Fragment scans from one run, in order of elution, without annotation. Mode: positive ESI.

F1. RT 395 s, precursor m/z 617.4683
213.110 (rel. 1000)
397.207 (rel. 1000)
583.377 (rel. 969)
229.149 (rel. 938)
318.265 (rel. 938)
380.864 (rel. 938)
543.917 (rel. 907)
99.121 (rel. 844)
231.112 (rel. 844)
261.159 (rel. 844)
277.157 (rel. 844)
260.160 (rel. 813)
286.185 (rel. 782)
299.117 (rel. 750)
236.237 (rel. 719)
268.294 (rel. 719)
272.160 (rel. 687)
310.332 (rel. 687)
575.154 (rel. 687)
474.277 (rel. 656)
543.307 (rel. 656)
501.332 (rel. 625)
470.343 (rel. 594)
607.720 (rel. 594)
614.394 (rel. 563)

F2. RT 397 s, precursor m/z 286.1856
286.181 (rel. 1000)
175.064 (rel. 669)
186.055 (rel. 480)
284.295 (rel. 345)
188.073 (rel. 183)
187.058 (rel. 143)
146.058 (rel. 105)
200.073 (rel. 82)
202.091 (rel. 82)
180.076 (rel. 62)
147.072 (rel. 55)
176.048 (rel. 55)
189.070 (rel. 54)
174.054 (rel. 52)
184.066 (rel. 52)
118.066 (rel. 48)
133.058 (rel. 48)
215.185 (rel. 42)
198.091 (rel. 40)
201.092 (rel. 34)

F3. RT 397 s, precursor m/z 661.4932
570.897 (rel. 1000)
132.104 (rel. 972)
221.182 (rel. 915)
267.125 (rel. 915)
331.232 (rel. 915)
295.194 (rel. 857)
385.236 (rel. 857)
288.205 (rel. 686)
298.224 (rel. 657)
301.150 (rel. 657)
327.230 (rel. 543)
386.230 (rel. 400)
659.319 (rel. 400)

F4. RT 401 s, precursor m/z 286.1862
186.056 (rel. 1000)
175.063 (rel. 443)
188.071 (rel. 376)
147.071 (rel. 207)
174.056 (rel. 201)
202.084 (rel. 192)
146.062 (rel. 170)
176.066 (rel. 152)
201.075 (rel. 126)
189.087 (rel. 118)
161.053 (rel. 115)
213.086 (rel. 112)
230.008 (rel. 101)
200.075 (rel. 98)
142.057 (rel. 89)
187.058 (rel. 83)
258.159 (rel. 75)
198.091 (rel. 72)
158.066 (rel. 60)
149.132 (rel. 57)
106.073 (rel. 55)
186.840 (rel. 40)

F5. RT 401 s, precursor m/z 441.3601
441.355 (rel. 1000)
439.330 (rel. 115)
401.281 (rel. 99)
438.421 (rel. 74)
198.127 (rel. 63)
273.254 (rel. 58)
175.066 (rel. 54)
380.390 (rel. 43)
201.116 (rel. 41)
159.077 (rel. 39)
214.167 (rel. 35)
421.317 (rel. 35)
437.283 (rel. 35)

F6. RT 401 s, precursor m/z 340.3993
164.150 (rel. 1000)
287.026 (rel. 786)
301.203 (rel. 548)
211.164 (rel. 524)
227.137 (rel. 452)

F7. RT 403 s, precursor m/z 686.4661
686.457 (rel. 1000)
166.091 (rel. 107)
134.089 (rel. 97)
73.067 (rel. 93)
85.104 (rel. 86)
377.202 (rel. 77)
552.303 (rel. 74)
436.391 (rel. 72)
565.245 (rel. 72)
333.184 (rel. 70)
423.229 (rel. 70)
80.059 (rel. 67)
146.089 (rel. 65)
363.246 (rel. 65)
89.062 (rel. 63)
193.125 (rel. 63)
308.124 (rel. 63)
327.219 (rel. 58)
331.186 (rel. 58)
541.318 (rel. 56)
567.308 (rel. 56)
586.336 (rel. 56)
657.374 (rel. 56)
325.285 (rel. 53)
409.315 (rel. 53)
429.256 (rel. 53)
649.342 (rel. 53)
289.201 (rel. 49)

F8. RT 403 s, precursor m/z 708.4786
708.469 (rel. 1000)
289.169 (rel. 72)
144.093 (rel. 67)
187.088 (rel. 67)
341.307 (rel. 60)
124.083 (rel. 59)
686.569 (rel. 59)
133.087 (rel. 54)
439.900 (rel. 54)
639.343 (rel. 49)
89.058 (rel. 47)
131.073 (rel. 47)
377.217 (rel. 47)
102.029 (rel. 41)
260.160 (rel. 39)
333.173 (rel. 39)
363.331 (rel. 39)
706.464 (rel. 39)
569.375 (rel. 37)
664.930 (rel. 37)
87.043 (rel. 36)
222.141 (rel. 36)
385.234 (rel. 34)
419.226 (rel. 34)
513.391 (rel. 34)
643.491 (rel. 34)
317.226 (rel. 33)
353.233 (rel. 33)

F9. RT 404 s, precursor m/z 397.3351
395.287 (rel. 1000)
394.346 (rel. 717)
307.028 (rel. 696)
200.078 (rel. 457)
121.098 (rel. 435)
287.124 (rel. 435)
339.144 (rel. 435)
357.269 (rel. 435)
158.122 (rel. 413)

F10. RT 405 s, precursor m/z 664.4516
286.181 (rel. 1000)
166.091 (rel. 714)
133.087 (rel. 678)
177.111 (rel. 595)
385.242 (rel. 512)
199.133 (rel. 488)
405.378 (rel. 452)
288.208 (rel. 441)
553.322 (rel. 429)
221.144 (rel. 405)
223.149 (rel. 405)
89.056 (rel. 393)
268.022 (rel. 393)
337.128 (rel. 393)
239.126 (rel. 369)
272.191 (rel. 357)
265.164 (rel. 345)
270.186 (rel. 345)
472.321 (rel. 345)
414.398 (rel. 321)
297.322 (rel. 309)
365.229 (rel. 309)
209.076 (rel. 298)
463.222 (rel. 298)
499.378 (rel. 298)
658.698 (rel. 286)
341.284 (rel. 262)
111.073 (rel. 250)

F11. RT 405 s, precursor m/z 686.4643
144.078 (rel. 1000)
177.111 (rel. 477)
353.316 (rel. 439)
166.087 (rel. 411)
336.262 (rel. 411)
333.184 (rel. 402)
188.101 (rel. 383)
379.173 (rel. 327)
141.162 (rel. 318)
227.079 (rel. 308)
146.097 (rel. 290)
229.931 (rel. 290)
356.210 (rel. 271)
642.409 (rel. 252)
91.079 (rel. 234)
243.115 (rel. 234)
316.243 (rel. 234)
386.243 (rel. 224)
465.255 (rel. 224)
368.439 (rel. 215)
260.166 (rel. 206)
463.280 (rel. 196)
485.348 (rel. 187)
530.384 (rel. 187)
213.114 (rel. 178)
357.173 (rel. 178)
412.234 (rel. 178)
666.492 (rel. 178)

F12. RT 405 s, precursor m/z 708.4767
166.091 (rel. 1000)
354.300 (rel. 795)
664.453 (rel. 795)
588.746 (rel. 750)
232.131 (rel. 662)
188.101 (rel. 632)
623.518 (rel. 574)
304.175 (rel. 544)
377.215 (rel. 515)
626.578 (rel. 515)
102.067 (rel. 471)
89.059 (rel. 456)
375.224 (rel. 456)
401.269 (rel. 441)
369.301 (rel. 427)
376.200 (rel. 427)
385.254 (rel. 412)
134.089 (rel. 382)
230.105 (rel. 382)
363.282 (rel. 382)
595.322 (rel. 382)
491.278 (rel. 368)
386.369 (rel. 353)
397.333 (rel. 338)
639.407 (rel. 338)
361.268 (rel. 324)
312.289 (rel. 309)
288.194 (rel. 294)

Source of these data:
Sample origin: Pseudomonas aeruginosa
Instrument: microTOF LC
Extract: ethyl acetate/methanol
Strain: PA14
Genotype: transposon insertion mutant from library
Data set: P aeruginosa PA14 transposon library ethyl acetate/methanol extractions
